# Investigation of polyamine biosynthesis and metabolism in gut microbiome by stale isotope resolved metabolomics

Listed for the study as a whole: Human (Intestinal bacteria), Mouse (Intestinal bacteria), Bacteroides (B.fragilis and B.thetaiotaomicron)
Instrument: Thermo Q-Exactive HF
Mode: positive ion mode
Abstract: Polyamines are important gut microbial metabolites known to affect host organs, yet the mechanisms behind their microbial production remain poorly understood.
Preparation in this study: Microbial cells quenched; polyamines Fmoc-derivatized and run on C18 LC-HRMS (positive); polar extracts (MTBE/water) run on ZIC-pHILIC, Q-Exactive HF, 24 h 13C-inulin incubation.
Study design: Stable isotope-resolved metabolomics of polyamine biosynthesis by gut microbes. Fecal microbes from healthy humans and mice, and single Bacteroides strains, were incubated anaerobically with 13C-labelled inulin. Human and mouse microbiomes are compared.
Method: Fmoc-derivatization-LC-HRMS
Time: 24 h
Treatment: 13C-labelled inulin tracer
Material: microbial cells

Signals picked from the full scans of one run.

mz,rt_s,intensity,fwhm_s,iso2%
257.2219,371,1.2e6,5,-
216.1956,371,9.4e5,5,-
129.1275,371,8.8e5,21,-
211.0751,371,2.4e6,6,-
91.0394,372,1.6e6,3,-
139.1116,372,1.5e6,5,-
761.4018,372,5.4e5,6,-
136.0214,372,2.3e6,8,-
101.0964,372,1.5e6,2,-
535.1198,372,5.5e5,12,-
144.1382,373,5.3e5,9,-
104.0497,373,1.8e6,1,-
88.1125,373,1.4e6,10,-
578.1254,373,7.6e5,6,-
373.3030,373,5.5e5,55,-
130.1228,374,6.2e5,39,-
101.0963,375,1.5e6,1,-
130.1543,375,1.4e6,8,-
119.0855,375,7.9e5,3,-
114.0915,376,3.0e6,11,-
136.0214,376,2.3e6,3,-
104.0497,377,3.3e6,6,-
101.0964,377,1.6e6,6,-
149.0447,377,6.2e5,7,-
130.1185,377,5.1e5,3,-
139.1116,377,1.6e6,7,-
80.0500,377,1.4e6,10,-
491.2282,377,7.7e5,8,-
102.1280,378,1.8e6,4,-
242.2838,378,1.1e6,7,-
151.1116,378,5.8e5,63,-
130.1542,378,1.5e6,9,-
81.0704,379,2.2e6,3,-
136.0214,379,2.0e6,4,-
119.0856,379,1.6e6,7,-
91.0394,379,1.6e6,3,-
147.0803,379,7.4e5,7,-
133.1010,379,5.7e5,76,-
130.1989,379,5.0e5,5,-
88.1125,380,1.4e6,5,-
130.1549,380,1.3e6,4,-
460.1920,380,7.9e5,6,-
130.1187,381,5.3e5,2,-
91.0394,381,1.7e6,6,-
116.0528,381,1.6e6,22,-
209.0417,381,5.5e5,6,-
79.0548,381,1.9e6,13,-
101.0964,381,1.6e6,9,-
358.0560,381,8.5e5,5,-
87.0809,381,8.1e5,4,-
298.2010,382,5.2e5,6,-
136.0214,382,2.0e6,8,-
104.0498,383,2.6e6,3,-
81.0704,383,2.3e6,2,-
275.2577,383,5.4e5,334,-
80.0501,384,1.3e6,4,-
114.0915,384,3.1e6,5,-
130.1543,384,1.5e6,5,-
104.0498,385,2.0e6,3,-
130.1543,386,1.4e6,5,-
149.0448,386,5.1e5,3,-
80.0501,387,1.3e6,2,-
114.0915,387,3.2e6,13,-
102.1281,387,2.0e6,4,-
130.1542,387,1.7e6,9,-
102.0916,387,8.6e5,6,-
130.1199,388,5.1e5,2,-
588.2810,388,1.8e6,6,8
183.9884,389,8.5e5,7,-
130.1989,389,5.6e5,5,-
91.0394,389,1.7e6,4,-
264.2318,389,5.2e5,5,-
136.0214,390,1.9e6,3,-
167.9934,390,1.5e6,7,-
98.5124,390,5.1e5,19,-
104.0498,391,2.9e6,1,-
83.0860,391,7.0e5,50,-
119.0856,391,1.0e6,8,-
191.0853,391,6.3e5,7,-
130.1545,392,1.6e6,7,-
129.1274,392,7.3e5,3,-
485.7221,392,1.3e6,5,-
149.0448,392,5.2e5,6,-
130.1982,392,6.0e5,3,-
183.0803,393,6.2e5,103,-
136.0214,393,1.9e6,3,-
80.0500,393,1.3e6,5,-
479.2283,393,6.3e5,10,-
166.1225,393,5.1e5,7,-
85.0653,393,9.8e5,12,-
875.4279,393,6.5e5,6,23
81.0704,394,2.4e6,7,-
115.1119,394,1.2e6,20,-
438.2179,394,6.7e5,5,-
130.1197,394,5.4e5,4,-
81.0705,394,2.3e6,2,-
101.0964,394,1.5e6,3,-
130.1543,395,1.6e6,6,-
130.1987,395,5.6e5,7,-
465.2127,396,3.1e6,5,-
91.0393,396,1.5e6,2,-
104.0497,396,2.9e6,2,-
79.0548,396,1.9e6,9,-
87.0445,396,6.1e5,7,-
101.0964,396,1.7e6,2,-
115.1119,396,1.2e6,14,-
180.1744,396,5.6e5,5,-
114.0915,397,2.9e6,3,-
443.2283,397,6.2e5,5,-
237.1845,398,6.9e5,7,-
202.0814,398,5.5e5,5,-
159.0763,398,5.4e5,5,-
136.0214,398,1.9e6,10,-
227.1831,398,1.3e6,5,-
81.0704,398,2.4e6,1,-
420.1523,398,1.1e6,5,-
567.2442,398,6.5e5,8,-
440.1810,399,5.6e5,5,-
208.0966,399,5.1e5,6,-
89.0601,399,3.5e6,3,-
104.0497,399,3.3e6,2,-
130.1543,399,1.5e6,7,-
381.1440,399,6.3e5,5,-
87.0809,399,9.1e5,33,-
195.0802,399,8.2e5,9,-
125.0961,399,6.5e5,9,-
414.2015,399,5.0e5,5,-
143.1066,400,5.3e5,130,-
130.0500,400,7.5e5,6,-
358.1382,400,5.4e5,6,-
147.0762,401,1.5e6,6,-
88.1125,401,1.5e6,22,-
177.0504,401,7.2e5,6,-
88.0761,401,6.3e5,22,-
192.1380,401,5.0e5,6,-
133.0606,401,2.6e6,6,-
130.1548,401,1.8e6,1,-
595.2390,401,2.4e6,6,8
439.2053,401,7.4e5,7,-
114.0915,402,2.9e6,5,-
91.0394,402,1.7e6,3,-
130.1994,402,6.2e5,2,-
195.1378,402,6.0e5,9,-
609.2546,402,5.2e5,5,-
410.1025,402,2.0e6,6,-
216.1591,402,1.5e6,6,-
242.1131,402,1.1e6,7,-
95.0859,402,7.7e5,34,-
130.1541,402,1.6e6,8,-
180.0886,402,8.7e5,10,-
130.1224,402,6.3e5,3,-
170.1173,402,5.1e5,6,-
433.1785,403,3.3e6,7,3
438.2017,403,2.9e6,8,-
101.0964,403,1.6e6,7,-
207.1411,403,7.9e5,5,-
426.0765,403,5.0e5,6,-
81.0704,403,2.5e6,6,-
324.1224,403,1.1e6,6,-
411.1057,403,5.1e5,5,-
79.0548,403,1.8e6,2,-
139.1116,403,1.7e6,26,-
192.0323,403,9.0e5,6,-
149.0262,403,7.0e5,6,-
89.0602,404,3.5e6,2,-
116.0528,404,1.6e6,20,-
130.1187,404,5.7e5,3,-
104.0497,404,3.1e6,3,-
114.0915,405,2.9e6,1,-
804.3911,405,2.6e6,7,-
130.1989,405,5.8e5,2,-
211.0750,405,5.8e5,9,-
130.1218,405,5.7e5,4,-
136.0214,405,1.9e6,2,-
91.0394,405,1.8e6,8,-
149.0447,405,6.1e5,13,-
81.0704,406,2.4e6,4,-
605.1981,406,8.1e5,5,-
211.1801,406,1.3e6,5,-
402.6992,406,8.0e5,6,-
582.3237,406,7.9e5,6,-
88.1125,406,1.5e6,4,-
149.0447,407,5.8e5,2,-
114.0915,408,3.1e6,7,-
88.1125,408,1.5e6,5,-
193.0646,408,1.2e6,10,-
234.0909,408,1.1e6,6,-
118.0652,408,1.1e6,7,-
453.2208,408,6.3e5,10,-
256.1287,408,6.2e5,10,-
232.1902,408,5.9e5,5,-
165.0697,408,2.9e6,10,-
355.1645,408,5.8e5,5,-
292.0963,409,9.7e5,7,-
139.1115,409,1.9e6,34,-
101.0964,409,1.6e6,11,-
115.1118,410,1.2e6,2,-
130.1228,410,5.4e5,4,-
656.2559,410,1.6e6,6,-
130.1542,410,1.6e6,11,-
